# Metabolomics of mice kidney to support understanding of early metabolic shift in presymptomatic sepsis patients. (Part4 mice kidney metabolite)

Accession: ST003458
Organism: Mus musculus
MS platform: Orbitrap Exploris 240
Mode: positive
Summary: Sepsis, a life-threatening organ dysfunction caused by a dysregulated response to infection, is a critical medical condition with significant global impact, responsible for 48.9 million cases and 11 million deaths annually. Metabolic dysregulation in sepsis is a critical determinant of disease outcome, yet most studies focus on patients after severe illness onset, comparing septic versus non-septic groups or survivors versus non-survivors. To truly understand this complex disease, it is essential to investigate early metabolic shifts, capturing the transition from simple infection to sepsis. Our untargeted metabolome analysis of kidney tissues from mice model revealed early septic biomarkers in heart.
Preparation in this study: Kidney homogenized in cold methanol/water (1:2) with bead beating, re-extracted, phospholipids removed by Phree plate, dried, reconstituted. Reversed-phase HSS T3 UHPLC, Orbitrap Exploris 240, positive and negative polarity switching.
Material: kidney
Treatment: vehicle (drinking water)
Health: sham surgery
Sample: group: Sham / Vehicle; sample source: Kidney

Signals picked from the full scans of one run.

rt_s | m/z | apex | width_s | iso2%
325 | 285.083 | 1.6e6 | 3 | -
325 | 307.065 | 1.2e6 | 3 | -
325 | 389.203 | 4.1e5 | 3 | -
325 | 629.860 | 3.7e5 | 3 | -
325 | 445.770 | 3.3e5 | 3 | -
325 | 407.229 | 2.9e5 | 5 | -
326 | 267.134 | 1.2e6 | 3 | -
326 | 260.161 | 9.3e5 | 3 | -
326 | 144.065 | 8.7e5 | 3 | -
326 | 76.039 | 8.5e5 | 3 | -
326 | 146.081 | 6.1e5 | 3 | -
326 | 467.741 | 4.2e5 | 3 | -
326 | 189.073 | 3.9e5 | 27 | -
326 | 372.688 | 2.8e5 | 3 | -
326 | 583.284 | 2.8e5 | 3 | -
327 | 391.201 | 1.3e6 | 3 | -
327 | 298.115 | 1.1e6 | 3 | -
327 | 167.081 | 3.5e5 | 3 | -
327 | 235.111 | 3.2e5 | 3 | -
327 | 164.074 | 3.1e6 | 3 | 20
327 | 445.277 | 1.5e6 | 3 | -
327 | 373.256 | 8.7e5 | 3 | -
327 | 147.047 | 8.5e5 | 3 | -
327 | 104.053 | 8.5e5 | 3 | -
327 | 262.165 | 6.4e5 | 3 | -
327 | 334.186 | 4.3e5 | 3 | -
327 | 293.687 | 2.8e5 | 3 | -
328 | 288.203 | 3.1e6 | 3 | -
328 | 281.113 | 1.4e6 | 3 | -
328 | 144.138 | 2.8e5 | 3 | -
329 | 252.109 | 3.0e5 | 5 | -
329 | 489.778 | 3.0e5 | 3 | -
330 | 414.264 | 7.2e5 | 3 | -
330 | 320.175 | 2.0e6 | 3 | -
330 | 306.166 | 1.1e6 | 3 | -
330 | 328.148 | 8.3e5 | 3 | -
330 | 252.159 | 7.4e5 | 6 | -
330 | 133.061 | 7.0e5 | 3 | -
330 | 501.719 | 5.2e5 | 3 | -
330 | 288.192 | 4.9e5 | 3 | -
330 | 267.097 | 4.5e5 | 3 | -
330 | 373.706 | 4.1e5 | 3 | -
330 | 187.108 | 3.7e5 | 3 | -
330 | 433.751 | 2.8e5 | 3 | -
330 | 310.140 | 2.8e5 | 3 | -
331 | 274.140 | 8.2e5 | 3 | -
331 | 219.134 | 6.4e5 | 3 | -
331 | 439.241 | 6.0e5 | 3 | -
331 | 296.122 | 4.6e5 | 3 | -
331 | 434.280 | 4.4e5 | 3 | -
331 | 290.171 | 4.1e5 | 5 | -
331 | 376.097 | 3.8e5 | 3 | -
332 | 196.118 | 3.4e6 | 3 | -
332 | 157.110 | 1.6e6 | 3 | 5
332 | 474.735 | 1.3e6 | 3 | -
332 | 431.261 | 1.3e6 | 3 | -
332 | 574.313 | 1.3e6 | 3 | -
332 | 274.061 | 1.3e6 | 3 | 10
332 | 231.134 | 9.2e5 | 3 | -
332 | 401.185 | 8.3e5 | 3 | -
332 | 156.104 | 7.3e5 | 3 | -
332 | 137.087 | 7.0e5 | 3 | -
332 | 573.306 | 6.0e5 | 3 | -
332 | 347.266 | 5.9e5 | 3 | -
332 | 126.118 | 5.7e5 | 3 | -
332 | 596.295 | 4.4e5 | 3 | -
332 | 175.134 | 3.9e5 | 3 | -
332 | 138.093 | 3.8e5 | 3 | -
332 | 558.341 | 2.9e5 | 3 | -
332 | 109.092 | 2.9e5 | 3 | -
332 | 182.092 | 1.4e6 | 3 | -
332 | 221.095 | 1.4e6 | 3 | -
332 | 274.212 | 1.1e6 | 3 | -
332 | 521.252 | 1.0e6 | 3 | -
332 | 104.053 | 4.7e5 | 3 | -
332 | 276.155 | 3.0e5 | 3 | -
333 | 322.187 | 3.8e6 | 3 | -
333 | 377.203 | 1.8e6 | 3 | -
333 | 360.214 | 1.5e6 | 3 | -
333 | 251.106 | 7.1e5 | 3 | -
333 | 399.185 | 4.1e5 | 3 | -
333 | 307.709 | 3.9e5 | 3 | -
333 | 390.187 | 3.6e5 | 3 | -
333 | 551.258 | 3.3e5 | 3 | -
333 | 227.139 | 1.7e6 | 3 | -
333 | 373.281 | 1.7e6 | 3 | -
333 | 676.279 | 1.5e6 | 3 | 8
333 | 215.139 | 1.3e6 | 6 | -
333 | 134.081 | 1.0e6 | 3 | -
333 | 393.169 | 6.2e5 | 3 | -
333 | 255.132 | 3.9e5 | 3 | -
333 | 569.268 | 3.7e5 | 3 | -
333 | 209.102 | 3.2e5 | 3 | -
334 | 368.145 | 3.8e6 | 3 | -
334 | 188.068 | 3.8e6 | 3 | -
334 | 149.060 | 2.6e6 | 3 | -
334 | 490.215 | 2.0e6 | 3 | -
334 | 550.163 | 1.8e6 | 2 | -
334 | 131.049 | 1.7e6 | 3 | -
334 | 375.224 | 1.3e6 | 3 | -
334 | 266.011 | 1.2e6 | 3 | -
334 | 385.085 | 1.0e6 | 3 | 16
334 | 487.257 | 8.1e5 | 3 | -
334 | 103.054 | 7.6e5 | 3 | -
334 | 512.197 | 7.0e5 | 3 | -
334 | 572.146 | 5.1e5 | 3 | -
334 | 347.193 | 4.1e5 | 3 | -
334 | 331.165 | 4.0e5 | 2 | -
334 | 107.049 | 3.8e5 | 3 | -
334 | 390.128 | 3.5e5 | 3 | -
334 | 558.214 | 3.4e5 | 3 | -
334 | 440.248 | 3.3e5 | 3 | -
334 | 476.261 | 3.1e5 | 3 | -
334 | 167.083 | 2.9e5 | 4 | -
335 | 791.145 | 3.6e5 | 3 | -
335 | 549.155 | 3.6e5 | 3 | -
335 | 390.214 | 3.4e5 | 2 | -
335 | 418.753 | 1.3e6 | 3 | -
335 | 384.772 | 5.2e5 | 3 | -
335 | 361.245 | 4.2e5 | 3 | -
335 | 246.145 | 3.5e5 | 4 | -
335 | 271.109 | 3.3e5 | 2 | -
335 | 436.256 | 2.9e5 | 3 | -
335 | 150.058 | 2.8e5 | 2 | -
336 | 643.391 | 2.8e6 | 3 | -
336 | 417.246 | 1.1e6 | 3 | -
336 | 429.263 | 1.1e6 | 3 | -
336 | 468.257 | 9.0e5 | 3 | -
336 | 300.217 | 4.2e5 | 3 | -
336 | 542.330 | 3.8e5 | 3 | -
337 | 487.324 | 5.7e5 | 3 | -
337 | 288.192 | 3.4e5 | 3 | -
337 | 260.160 | 1.7e6 | 3 | -
337 | 232.154 | 1.7e6 | 3 | -
337 | 517.767 | 5.1e5 | 3 | -
337 | 242.150 | 4.4e5 | 3 | -
337 | 631.792 | 3.6e5 | 3 | -
337 | 418.230 | 3.0e5 | 3 | -
337 | 282.142 | 2.9e5 | 3 | -
338 | 203.139 | 2.7e6 | 3 | -
338 | 570.325 | 2.1e6 | 3 | 7
338 | 485.359 | 2.1e6 | 3 | 7
338 | 302.219 | 6.2e5 | 3 | -
338 | 283.129 | 5.3e5 | 3 | -
338 | 318.166 | 4.0e5 | 3 | -
338 | 225.121 | 3.4e5 | 3 | -
338 | 605.955 | 2.8e5 | 3 | -
339 | 688.363 | 2.1e6 | 3 | -
339 | 320.182 | 1.9e6 | 3 | -
339 | 316.212 | 1.6e6 | 3 | -
339 | 275.100 | 1.2e6 | 3 | -
339 | 399.266 | 5.6e5 | 3 | -
339 | 136.076 | 5.2e5 | 3 | -
339 | 284.161 | 4.5e5 | 3 | -
339 | 302.172 | 4.1e5 | 3 | -
339 | 221.092 | 4.0e5 | 8 | -
339 | 302.196 | 2.6e6 | 3 | -
339 | 295.129 | 1.7e6 | 3 | -
339 | 342.164 | 1.5e6 | 3 | -
339 | 416.214 | 3.5e5 | 3 | -
340 | 286.176 | 4.9e5 | 3 | -
340 | 303.132 | 4.3e5 | 3 | -
340 | 331.234 | 3.4e5 | 3 | -
341 | 89.060 | 9.5e5 | 4 | -
341 | 549.781 | 9.0e5 | 3 | -
341 | 133.086 | 8.4e5 | 3 | -
341 | 536.804 | 6.8e5 | 4 | -
341 | 217.105 | 4.5e5 | 3 | -
341 | 449.790 | 3.9e5 | 3 | -
341 | 177.112 | 3.4e5 | 3 | -
341 | 287.160 | 2.9e5 | 3 | -
342 | 494.261 | 3.7e6 | 3 | -
342 | 375.729 | 1.7e6 | 3 | -
342 | 415.159 | 8.8e5 | 3 | -
342 | 241.116 | 7.9e5 | 3 | -
342 | 273.127 | 5.3e5 | 3 | -
342 | 137.046 | 5.1e5 | 3 | -
342 | 251.078 | 4.6e5 | 3 | -
342 | 324.156 | 4.4e5 | 3 | -
342 | 132.102 | 4.2e5 | 7 | -
342 | 389.251 | 3.7e5 | 3 | -
342 | 292.133 | 3.3e5 | 3 | -
342 | 189.123 | 3.3e5 | 3 | -
342 | 173.128 | 3.1e5 | 3 | -
342 | 100.076 | 6.0e5 | 3 | -
342 | 446.225 | 4.7e5 | 3 | -
342 | 505.737 | 2.8e5 | 3 | -
343 | 437.251 | 4.4e5 | 3 | -
344 | 286.182 | 2.1e6 | 3 | -
344 | 543.277 | 1.5e6 | 3 | 5
344 | 318.202 | 8.0e5 | 3 | -
344 | 502.299 | 7.6e5 | 3 | -
344 | 233.149 | 6.7e5 | 3 | -
344 | 616.322 | 5.6e5 | 3 | -
344 | 571.356 | 5.1e5 | 3 | -
344 | 379.234 | 3.4e5 | 2 | -
344 | 633.370 | 3.0e5 | 2 | -
344 | 246.145 | 2.0e6 | 3 | -
344 | 371.265 | 8.6e5 | 3 | -
344 | 72.081 | 7.5e5 | 3 | -
344 | 225.121 | 6.6e5 | 3 | -
344 | 229.118 | 4.0e5 | 3 | -
344 | 186.136 | 3.6e5 | 3 | -
344 | 421.256 | 3.0e5 | 3 | -
345 | 357.747 | 3.1e6 | 3 | -
345 | 384.772 | 2.3e6 | 3 | -
345 | 373.281 | 8.4e5 | 5 | -
345 | 256.850 | 6.7e5 | 3 | -
345 | 268.127 | 5.1e5 | 3 | -
345 | 413.607 | 3.3e5 | 3 | -
345 | 714.488 | 2.9e5 | 3 | -
346 | 380.193 | 1.5e6 | 3 | -
346 | 589.354 | 1.4e6 | 3 | -
346 | 433.759 | 1.2e6 | 3 | -
346 | 505.256 | 6.6e5 | 3 | -
346 | 387.176 | 4.3e5 | 3 | -
346 | 311.700 | 3.5e5 | 3 | -
346 | 345.250 | 3.2e5 | 5 | -
346 | 300.202 | 3.1e5 | 3 | -
346 | 558.325 | 2.8e5 | 3 | -
346 | 281.150 | 1.2e6 | 3 | -
346 | 372.170 | 9.0e5 | 3 | -
346 | 430.230 | 8.6e5 | 3 | -
346 | 360.870 | 7.0e5 | 3 | -
346 | 494.766 | 5.3e5 | 3 | -
346 | 504.282 | 5.1e5 | 4 | -
346 | 298.129 | 4.3e5 | 3 | -
346 | 361.245 | 3.4e5 | 3 | -
346 | 474.258 | 3.0e5 | 5 | -
346 | 563.838 | 2.8e5 | 3 | -
347 | 279.134 | 1.5e6 | 3 | -
347 | 261.145 | 1.1e6 | 3 | -
347 | 302.160 | 8.5e5 | 3 | -
347 | 466.751 | 5.1e5 | 3 | -
347 | 401.287 | 4.3e5 | 2 | -
347 | 66.148 | 3.4e5 | 2 | -
347 | 521.259 | 3.0e5 | 3 | -
347 | 664.786 | 2.9e5 | 4 | -
348 | 242.150 | 3.0e6 | 3 | -
348 | 243.134 | 2.8e6 | 3 | -
348 | 202.107 | 2.7e6 | 3 | -
348 | 282.143 | 1.8e6 | 3 | -
348 | 90.055 | 1.6e6 | 3 | -
348 | 258.074 | 1.4e6 | 3 | -
348 | 184.097 | 1.0e6 | 3 | -
348 | 423.224 | 6.3e5 | 3 | -
348 | 412.711 | 3.8e5 | 3 | -
348 | 629.670 | 3.7e5 | 3 | -
348 | 221.116 | 3.4e5 | 3 | -
348 | 395.229 | 3.4e5 | 3 | -
348 | 240.079 | 2.0e6 | 3 | 28
348 | 449.783 | 1.1e6 | 3 | -
348 | 120.081 | 9.3e5 | 5 | -
348 | 433.193 | 8.4e5 | 3 | -
348 | 456.234 | 5.9e5 | 3 | -
348 | 269.159 | 5.0e5 | 5 | -
348 | 121.028 | 3.6e5 | 3 | -
348 | 554.626 | 3.2e5 | 3 | -
348 | 598.308 | 3.0e5 | 3 | -
348 | 395.192 | 2.9e5 | 3 | -
348 | 312.130 | 2.8e5 | 3 | -
349 | 249.127 | 2.5e6 | 3 | -
349 | 384.115 | 2.0e6 | 3 | -
349 | 517.276 | 1.0e6 | 3 | -
349 | 80.049 | 5.6e5 | 3 | -
349 | 516.755 | 5.6e5 | 3 | -
349 | 579.344 | 5.4e5 | 3 | -
349 | 449.218 | 4.9e5 | 3 | -
349 | 373.256 | 4.2e5 | 3 | -
349 | 259.105 | 3.2e5 | 3 | -
349 | 265.122 | 1.6e6 | 3 | -
349 | 179.070 | 1.5e6 | 3 | -
349 | 618.365 | 1.5e6 | 3 | -
349 | 136.076 | 5.1e5 | 3 | -
349 | 526.262 | 4.6e5 | 3 | -
349 | 137.060 | 3.2e5 | 3 | -
349 | 427.583 | 3.2e5 | 3 | -
349 | 234.178 | 3.1e5 | 3 | -
349 | 640.871 | 2.9e5 | 3 | -
350 | 221.170 | 8.9e5 | 3 | -
350 | 360.213 | 7.0e5 | 3 | -
350 | 366.219 | 6.4e5 | 3 | -
350 | 517.310 | 3.8e5 | 3 | -
350 | 404.193 | 3.8e5 | 3 | -
350 | 613.033 | 3.4e5 | 2 | -
350 | 206.139 | 3.4e5 | 5 | -
350 | 193.138 | 2.9e5 | 3 | -
350 | 288.192 | 2.8e5 | 5 | -
351 | 189.123 | 3.3e6 | 3 | -
351 | 533.293 | 1.2e6 | 3 | -
351 | 143.118 | 1.0e6 | 3 | -
351 | 659.373 | 8.3e5 | 3 | -
351 | 254.094 | 7.5e5 | 3 | -
351 | 431.219 | 7.3e5 | 3 | -
351 | 247.129 | 5.5e5 | 3 | -
351 | 211.105 | 5.4e5 | 3 | -
351 | 373.281 | 4.6e5 | 3 | -
351 | 466.235 | 3.7e5 | 3 | -
351 | 476.266 | 3.3e5 | 3 | -
351 | 559.284 | 3.0e5 | 2 | -
351 | 478.251 | 4.0e6 | 3 | -
351 | 500.233 | 2.9e6 | 3 | -
351 | 223.108 | 2.4e6 | 3 | -
351 | 326.149 | 9.4e5 | 3 | -
351 | 573.277 | 8.1e5 | 3 | -
351 | 86.096 | 7.9e5 | 3 | -
351 | 572.259 | 5.7e5 | 3 | -
351 | 607.331 | 5.0e5 | 3 | -
351 | 501.314 | 4.8e5 | 3 | -
351 | 300.155 | 4.4e5 | 3 | -
351 | 551.250 | 4.2e5 | 3 | -
351 | 619.353 | 4.1e5 | 3 | -
351 | 354.195 | 3.5e5 | 3 | -
351 | 523.257 | 3.3e5 | 2 | -
352 | 544.765 | 2.2e6 | 3 | -
352 | 157.133 | 2.1e6 | 3 | -
352 | 427.253 | 1.5e6 | 3 | -
352 | 469.277 | 5.4e5 | 3 | -
352 | 423.235 | 5.0e5 | 3 | -
352 | 204.136 | 4.3e5 | 3 | -
352 | 290.676 | 4.1e5 | 3 | -
352 | 241.095 | 4.0e5 | 3 | -
352 | 274.176 | 3.7e5 | 5 | -
352 | 303.064 | 3.6e5 | 3 | -
352 | 373.244 | 3.6e5 | 3 | -
352 | 401.287 | 3.3e5 | 4 | -
352 | 382.737 | 3.0e5 | 2 | -
353 | 185.128 | 1.5e6 | 4 | -
353 | 290.171 | 8.3e5 | 3 | -
353 | 506.319 | 6.0e5 | 3 | -
353 | 87.044 | 5.0e5 | 3 | -
353 | 642.044 | 4.5e5 | 4 | -
353 | 483.293 | 4.1e5 | 3 | -
353 | 435.282 | 2.9e5 | 2 | -
353 | 384.772 | 2.9e6 | 3 | -
353 | 286.176 | 1.6e6 | 3 | -
353 | 255.132 | 1.2e6 | 4 | -
353 | 256.850 | 1.1e6 | 3 | -
353 | 300.217 | 9.5e5 | 3 | -
353 | 630.305 | 8.6e5 | 3 | -
353 | 451.733 | 8.6e5 | 3 | -
353 | 312.153 | 6.5e5 | 3 | -
353 | 342.143 | 6.0e5 | 3 | -
353 | 306.145 | 5.3e5 | 3 | -
353 | 120.065 | 5.2e5 | 3 | -
353 | 692.373 | 5.0e5 | 4 | -
353 | 502.298 | 4.7e5 | 3 | -
353 | 607.367 | 4.2e5 | 3 | -
353 | 480.242 | 3.1e5 | 2 | -
354 | 522.304 | 1.3e6 | 3 | -
354 | 215.139 | 7.7e5 | 3 | -
354 | 359.229 | 6.7e5 | 3 | -
354 | 261.655 | 3.1e5 | 3 | -
355 | 407.185 | 1.1e6 | 3 | -
355 | 331.198 | 7.8e5 | 3 | -
355 | 453.233 | 6.9e5 | 3 | -
355 | 679.347 | 6.6e5 | 3 | -
355 | 512.745 | 4.6e5 | 3 | -
355 | 281.099 | 4.1e5 | 3 | -
355 | 333.192 | 3.5e5 | 3 | -
355 | 353.180 | 3.2e5 | 3 | -
355 | 269.159 | 3.2e5 | 3 | -
355 | 369.175 | 2.9e5 | 3 | -
355 | 308.197 | 9.0e5 | 3 | -
355 | 350.171 | 8.2e5 | 3 | -
355 | 253.128 | 6.8e5 | 3 | -
355 | 663.353 | 4.6e5 | 3 | -
355 | 451.259 | 3.3e5 | 3 | -
356 | 456.743 | 1.6e6 | 3 | -
356 | 481.743 | 1.5e6 | 3 | -
356 | 713.298 | 1.1e6 | 3 | -
356 | 499.252 | 9.3e5 | 3 | -
356 | 509.955 | 5.2e5 | 3 | -
356 | 393.727 | 4.6e5 | 3 | -
356 | 242.666 | 4.1e5 | 3 | -
356 | 784.808 | 3.3e5 | 3 | -
356 | 159.102 | 3.2e5 | 3 | -
356 | 496.780 | 3.0e5 | 3 | -
356 | 475.868 | 2.9e5 | 3 | -
356 | 589.109 | 2.8e5 | 3 | -
356 | 85.065 | 2.8e5 | 3 | -
356 | 258.170 | 2.8e5 | 3 | -
357 | 344.211 | 3.1e6 | 3 | -
357 | 300.099 | 2.2e6 | 3 | -
357 | 476.248 | 1.7e6 | 3 | -
357 | 237.123 | 9.4e5 | 3 | -
357 | 393.266 | 6.8e5 | 3 | -
357 | 261.090 | 6.0e5 | 3 | -
357 | 386.213 | 5.5e5 | 3 | -
357 | 347.193 | 5.4e5 | 5 | -
357 | 268.184 | 5.2e5 | 3 | -
357 | 304.151 | 3.4e5 | 3 | -
357 | 394.744 | 3.2e5 | 3 | -
357 | 428.287 | 3.2e5 | 3 | -
357 | 474.754 | 2.8e5 | 3 | -
357 | 376.187 | 2.8e5 | 3 | -
357 | 253.152 | 1.6e6 | 3 | -
357 | 461.334 | 8.2e5 | 3 | -
357 | 288.192 | 6.5e5 | 3 | -
357 | 313.122 | 6.0e5 | 3 | -
